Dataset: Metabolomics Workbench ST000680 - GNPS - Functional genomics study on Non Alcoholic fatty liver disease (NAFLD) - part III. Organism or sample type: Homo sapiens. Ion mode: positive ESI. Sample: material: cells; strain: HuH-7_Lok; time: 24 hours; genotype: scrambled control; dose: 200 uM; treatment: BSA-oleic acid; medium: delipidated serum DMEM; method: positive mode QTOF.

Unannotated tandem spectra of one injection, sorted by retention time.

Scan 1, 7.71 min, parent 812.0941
810.059|5
809.644|32
788.662|15
788.615|4
787.666|20
776.597|5
753.569|5
753.533|19
752.578|47
751.581|9
671.594|11
670.573|5
652.597|4
649.616|5
631.618|7
629.544|13
628.584|29
627.571|8
627.536|19
184.073|100
146.982|4

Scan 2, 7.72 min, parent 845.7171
787.664|100
787.596|13
184.073|22

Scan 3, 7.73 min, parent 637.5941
620.533|17
602.521|100
366.308|4
340.294|34
339.290|30
338.278|17
337.274|15

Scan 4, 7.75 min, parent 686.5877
669.544|100
651.533|61
415.321|5
413.305|18
391.284|4
387.290|7
365.304|55
363.291|10
361.275|11
339.284|20
321.258|5
313.273|59
311.256|10
287.236|7
269.228|6

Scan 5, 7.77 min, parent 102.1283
102.130|100
60.085|26
60.048|96

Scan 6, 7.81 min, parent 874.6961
874.702|24
816.650|100
184.073|10

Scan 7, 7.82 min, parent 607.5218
607.530|100
589.581|10
589.518|79
551.337|26
551.307|9
495.268|34
439.201|16
383.136|8
353.308|4
339.290|38
327.291|4
325.272|24
311.259|10
265.243|6
251.241|6
236.250|4

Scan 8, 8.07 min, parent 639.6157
622.546|18
606.517|5
606.144|5
605.955|5
605.564|4
604.534|100
603.533|14
340.291|67
339.287|65
314.277|4
313.274|4
266.255|6
265.252|7

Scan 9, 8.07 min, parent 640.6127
623.550|11
605.538|100
604.537|9
603.534|5
341.295|34
340.292|44
339.289|29

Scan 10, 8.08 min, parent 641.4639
624.552|8
606.544|100
605.542|13
604.535|8
342.298|13
341.296|27
340.293|24
339.289|9

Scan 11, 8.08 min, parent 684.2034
684.198|100
667.462|1
489.046|1
429.088|26
400.984|2
355.070|10
341.016|14
281.052|3
266.999|2
221.083|4
207.033|2
147.066|2

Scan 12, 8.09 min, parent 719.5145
719.516|100
659.487|40
604.539|2
578.518|6
377.235|4
321.210|29

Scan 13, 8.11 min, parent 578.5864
578.582|100
560.574|33
312.329|9
284.294|5
266.285|30

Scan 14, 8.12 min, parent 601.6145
584.533|6
566.520|100
342.305|5
328.290|24
327.288|17
314.278|20
313.274|20

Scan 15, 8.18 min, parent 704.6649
704.662|100
687.572|2
686.561|1
686.535|1
669.567|2
646.613|1
628.652|1
628.615|2
628.582|1
306.241|1
215.177|1
185.079|2
184.072|10
59.063|8

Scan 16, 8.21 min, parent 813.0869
794.712|6
794.684|14
753.564|25
671.574|12
651.654|13
650.661|35
650.632|59
632.658|16
632.622|100
631.612|18
628.529|15
627.531|39
368.385|10
284.284|5
282.282|5
278.288|18
266.290|5
265.274|16
264.267|20
253.271|7
184.072|97

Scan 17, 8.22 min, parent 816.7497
814.091|7
798.689|15
185.075|33
184.072|100
125.000|5

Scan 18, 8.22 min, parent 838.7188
779.609|100
778.601|11
697.609|35
655.617|51
654.612|8

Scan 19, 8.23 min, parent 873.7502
815.695|100
186.077|6
185.074|9
184.073|42

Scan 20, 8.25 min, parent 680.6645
663.453|100
607.391|34
551.328|24
495.266|20
439.203|5

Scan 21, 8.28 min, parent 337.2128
254.155|6
59.063|100

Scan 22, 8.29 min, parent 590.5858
590.582|100
573.406|5
573.379|1
572.590|2
572.571|7
354.360|1
268.261|1
254.245|3
250.251|8
236.236|24
224.236|2

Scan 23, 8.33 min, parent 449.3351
449.338|100
428.836|15
59.064|46

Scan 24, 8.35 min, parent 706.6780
704.358|6
689.600|4
688.654|9
630.614|5
601.509|8
382.309|4
341.305|10
184.073|46
60.083|5
59.063|100

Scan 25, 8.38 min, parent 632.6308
632.626|100
614.643|1
614.620|4
602.627|1
343.311|1
342.309|1
282.278|4
266.274|1
265.271|3
264.268|28
252.268|2

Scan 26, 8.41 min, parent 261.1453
201.059|58
140.003|35
98.975|100

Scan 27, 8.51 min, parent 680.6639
680.655|27
663.577|6
663.453|100
645.571|12
607.391|35
575.503|17
551.330|24
495.266|21
439.203|5
409.332|21
381.301|21
378.311|5
342.310|6
59.063|5

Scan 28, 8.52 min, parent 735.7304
735.732|100
733.353|1
733.248|1
702.484|1
700.591|2
648.631|6
630.617|10
630.590|2
612.604|2
264.271|2
185.081|1
185.072|1
184.072|14
88.114|21
59.062|1

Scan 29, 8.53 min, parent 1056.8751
1039.815|9
1039.768|7
881.670|7
666.601|85
649.573|5
631.567|100
603.535|77
446.120|4
445.115|7
391.286|62
372.098|6
371.099|8
367.320|7
356.075|5
355.071|5
339.289|26
149.022|7

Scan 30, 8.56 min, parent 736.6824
734.259|4
719.595|4
718.628|4
701.571|26
692.605|4
683.564|8
676.495|7
676.471|7
670.602|10
663.449|11
654.627|13
649.628|26
648.629|20
645.640|4
631.620|64
630.613|47
613.611|4
612.603|8
447.279|5
431.275|6
336.177|6
264.273|5
263.254|10
262.247|12
185.077|8
184.072|21
179.000|8
89.116|12
88.112|100
74.099|8
59.064|5

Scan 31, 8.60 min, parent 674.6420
674.637|100
656.633|92
638.626|11
290.284|15
262.251|10

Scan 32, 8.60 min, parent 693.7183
676.594|17
658.585|100
394.340|16
393.336|11
340.293|16
339.290|16

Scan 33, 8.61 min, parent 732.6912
732.697|100
715.610|6
714.576|4
591.612|4
591.536|6
184.073|83
59.062|5

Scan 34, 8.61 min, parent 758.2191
758.221|100
756.157|1
503.103|13
429.087|4
415.045|4
355.066|6
341.017|6
339.280|2
326.967|3
281.052|14
266.999|1
221.087|1
207.034|3
184.074|25
147.065|1

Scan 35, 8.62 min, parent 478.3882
478.387|81
88.113|100

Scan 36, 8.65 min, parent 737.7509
737.744|100
720.507|2
702.580|6
677.557|1
664.448|1
650.645|13
650.545|1
636.642|2
632.663|1
632.632|3
632.598|1
631.614|1
630.630|1
618.649|1
618.610|4
432.273|2
265.270|1
264.268|2
102.129|3
101.112|1
88.112|20
74.097|1

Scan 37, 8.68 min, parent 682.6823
682.676|92
665.588|16
665.457|100
647.585|43
619.608|11
609.397|19
608.395|5
553.338|13
552.320|6
497.270|10
496.276|4
383.339|7
382.339|6
340.289|6
339.294|5
59.063|8

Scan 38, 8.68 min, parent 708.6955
708.694|100
691.621|1
691.502|1
691.478|1
690.673|1
690.621|1
673.602|1
663.670|1
663.448|8
662.618|1
650.641|1
649.608|2
645.636|2
632.628|1
631.626|1
627.620|1
607.389|3
607.363|1
603.529|1
551.331|2
551.309|1
495.267|2
439.362|1
429.243|1
411.336|1
410.338|1
387.375|1
59.064|6

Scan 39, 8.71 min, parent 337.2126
337.214|56
279.094|9
59.063|100

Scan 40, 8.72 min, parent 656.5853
656.584|100
639.576|4
639.549|2
621.573|54
591.378|6
551.493|2
523.478|5
495.441|17
467.409|7
439.378|46
411.345|17
383.312|22
356.317|3
355.305|4
340.289|2
309.050|5
262.252|7
